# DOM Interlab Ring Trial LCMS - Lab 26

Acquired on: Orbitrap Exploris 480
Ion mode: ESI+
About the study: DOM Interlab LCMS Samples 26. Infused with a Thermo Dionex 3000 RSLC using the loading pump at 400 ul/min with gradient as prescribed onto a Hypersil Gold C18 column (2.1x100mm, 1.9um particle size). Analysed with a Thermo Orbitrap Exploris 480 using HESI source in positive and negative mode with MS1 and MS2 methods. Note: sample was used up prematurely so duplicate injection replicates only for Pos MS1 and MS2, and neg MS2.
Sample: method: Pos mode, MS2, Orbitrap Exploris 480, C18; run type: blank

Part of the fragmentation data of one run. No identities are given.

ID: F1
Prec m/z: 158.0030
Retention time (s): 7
peak_mz|intensity
78.9970|3
97.0076|9
106.9919|29
111.9682|1
114.9715|1
125.0025|100
147.0233|1
148.0184|2
152.9974|1
158.0029|10
//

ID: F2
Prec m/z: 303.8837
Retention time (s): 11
peak_mz|intensity
88.0217|2
165.9771|1
202.0777|100
203.0844|22
208.8828|12
226.8934|18
252.8729|2
280.8676|12
//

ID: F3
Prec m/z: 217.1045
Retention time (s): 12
peak_mz|intensity
54.0841|3
55.0222|3
57.0000|3
71.0358|3
74.0366|3
155.0709|4
155.1868|3
202.0777|100
203.0845|19
217.1049|96
//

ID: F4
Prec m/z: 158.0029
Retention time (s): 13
peak_mz|intensity
78.9971|1
97.0075|11
106.9919|16
114.9712|1
125.0025|100
127.0065|1
147.0232|1
148.0186|3
152.9975|2
158.0029|9
//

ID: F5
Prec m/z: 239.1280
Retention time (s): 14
peak_mz|intensity
89.0598|5
109.1011|5
123.0807|7
181.0859|6
202.0777|100
203.0832|19
205.9748|3
215.9196|5
221.1169|10
221.1542|5
224.9527|4
239.1279|24
//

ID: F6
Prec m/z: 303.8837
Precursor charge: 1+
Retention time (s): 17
peak_mz|intensity
52.9088|3
140.9176|3
152.9013|3
179.9561|4
202.0777|100
203.0853|19
208.8826|30
226.8935|59
280.8677|38
303.8833|4
//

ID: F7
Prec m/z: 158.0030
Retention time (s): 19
peak_mz|intensity
78.9972|2
97.0075|12
106.9919|17
114.9715|1
125.0025|100
148.0186|3
152.9974|1
158.0028|9
//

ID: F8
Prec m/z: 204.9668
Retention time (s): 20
peak_mz|intensity
54.9544|3
109.0650|2
142.1373|2
145.1014|4
159.1170|4
202.0777|100
203.0848|22
//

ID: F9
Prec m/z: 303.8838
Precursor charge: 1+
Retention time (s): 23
peak_mz|intensity
70.9934|4
164.8656|4
202.0777|96
203.0841|18
208.8831|54
226.8936|100
248.0325|3
280.8677|73
298.8786|4
//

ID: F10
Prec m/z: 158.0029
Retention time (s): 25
peak_mz|intensity
78.9972|1
97.0075|13
106.9919|18
114.9714|1
125.0025|100
147.0236|1
148.0185|4
158.0029|9
//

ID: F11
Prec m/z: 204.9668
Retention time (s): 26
peak_mz|intensity
60.9235|3
145.1011|4
151.8863|3
160.9419|4
163.1118|6
177.8002|4
202.0777|100
203.0855|23
//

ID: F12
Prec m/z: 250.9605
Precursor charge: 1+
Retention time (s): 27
peak_mz|intensity
123.0804|3
167.0556|2
176.9330|2
186.9188|5
202.0777|100
203.0848|23
204.9285|51
205.1381|2
209.9340|7
222.9394|22
227.9445|87
232.9234|4
245.9552|15
//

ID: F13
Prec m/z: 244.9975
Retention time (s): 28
peak_mz|intensity
63.9025|1
114.0973|1
121.9662|2
136.0979|1
146.9803|2
150.8407|2
177.9410|4
193.9875|3
202.0777|100
202.9703|2
203.0841|18
203.9198|3
203.9711|8
220.9812|18
221.8625|5
221.9308|93
221.9820|81
235.1874|2
239.9412|9
244.9986|8
//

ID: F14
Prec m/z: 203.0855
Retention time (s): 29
peak_mz|intensity
55.9815|3
63.8980|3
84.9601|4
100.0244|5
114.9826|3
125.0965|5
156.9101|3
162.1396|3
169.9201|3
179.9821|4
179.9909|13
192.9866|9
197.9914|5
198.0016|4
203.0851|100
//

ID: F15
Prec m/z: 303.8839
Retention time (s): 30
peak_mz|intensity
90.9766|21
202.0777|100
203.0842|28
208.8837|18
212.0146|3
226.8938|19
276.0915|4
280.8677|19
//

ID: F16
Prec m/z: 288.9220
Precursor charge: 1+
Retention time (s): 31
peak_mz|intensity
61.0181|1
90.9766|100
149.1424|1
171.1377|1
193.9559|1
202.0777|36
203.0838|8
207.1097|1
220.9140|1
220.9345|44
288.9223|2
//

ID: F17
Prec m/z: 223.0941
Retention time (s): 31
peak_mz|intensity
81.0907|3
149.0236|5
159.1170|5
163.1123|6
200.0168|9
202.0777|100
203.0844|23
210.0810|4
223.0940|81
//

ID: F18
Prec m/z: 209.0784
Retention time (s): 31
peak_mz|intensity
80.9478|15
82.9449|17
90.9767|14
149.0959|4
154.8462|3
163.1117|4
167.1069|4
191.1069|10
202.0777|100
203.0822|19
209.0784|66
//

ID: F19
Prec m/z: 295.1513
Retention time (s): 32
peak_mz|intensity
80.9478|6
137.0960|4
202.0777|100
203.0848|20
249.0366|3
270.0311|3
295.1531|8
//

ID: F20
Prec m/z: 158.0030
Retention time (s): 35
peak_mz|intensity
48.0438|1
75.8742|1
78.9972|2
97.0076|8
106.9920|32
109.0597|1
112.0285|2
124.1264|1
125.0025|100
135.0232|2
148.0183|2
158.0030|11
//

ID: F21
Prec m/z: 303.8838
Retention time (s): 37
peak_mz|intensity
59.8871|3
77.1067|3
98.8806|3
104.0445|3
113.8861|3
190.8727|7
202.0777|99
203.0849|16
208.8830|58
216.0878|3
217.1356|3
226.8937|100
236.8783|5
252.8731|6
254.8882|6
266.9249|5
280.8677|86
298.8788|7
//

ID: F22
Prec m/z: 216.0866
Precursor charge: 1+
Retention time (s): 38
peak_mz|intensity
97.1013|2
114.9717|3
134.8524|12
173.0806|4
175.8794|24
189.0869|3
193.8899|100
202.0777|61
202.9636|5
203.0860|15
207.9049|2
211.9002|14
//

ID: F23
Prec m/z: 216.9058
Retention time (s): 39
peak_mz|intensity
61.0432|4
62.9746|4
70.0312|3
79.0538|4
111.0441|5
134.8526|6
152.1602|5
155.0696|4
161.0970|3
175.8794|11
193.8900|49
202.0777|100
202.9636|17
203.0844|24
203.1270|3
211.9008|10
//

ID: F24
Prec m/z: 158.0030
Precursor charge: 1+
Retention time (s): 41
peak_mz|intensity
78.9971|2
97.0076|12
106.9919|18
125.0025|100
130.0082|1
139.0183|2
148.0184|3
152.9971|1
158.0028|8
//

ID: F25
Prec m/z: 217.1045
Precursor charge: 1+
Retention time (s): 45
peak_mz|intensity
49.8966|3
87.0184|3
126.9717|3
155.0701|3
202.0777|100
202.9639|4
203.0853|20
217.1049|83
//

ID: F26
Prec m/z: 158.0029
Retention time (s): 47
peak_mz|intensity
78.9970|1
97.0075|12
106.9919|18
125.0025|100
147.0232|1
148.0184|2
152.9974|1
158.0028|8
//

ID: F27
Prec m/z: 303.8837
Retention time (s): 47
peak_mz|intensity
87.8663|3
190.8725|5
202.0777|100
203.0854|18
208.8829|48
226.8936|65
280.8676|52
280.9046|3
298.8796|3
//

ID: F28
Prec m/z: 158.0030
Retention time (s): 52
peak_mz|intensity
78.9971|2
97.0076|12
106.9919|18
114.9716|1
125.0025|100
148.0185|2
158.0028|8
//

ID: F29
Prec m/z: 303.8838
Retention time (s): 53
peak_mz|intensity
202.0777|99
203.0851|22
208.8830|55
212.9014|3
226.8936|100
248.9153|3
254.8891|4
273.2502|3
280.8677|62
298.8787|7
//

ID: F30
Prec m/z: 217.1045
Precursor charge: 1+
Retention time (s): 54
peak_mz|intensity
125.0962|3
153.0452|3
153.1167|3
155.0702|7
173.0812|3
202.0777|100
203.0834|20
217.1046|83
//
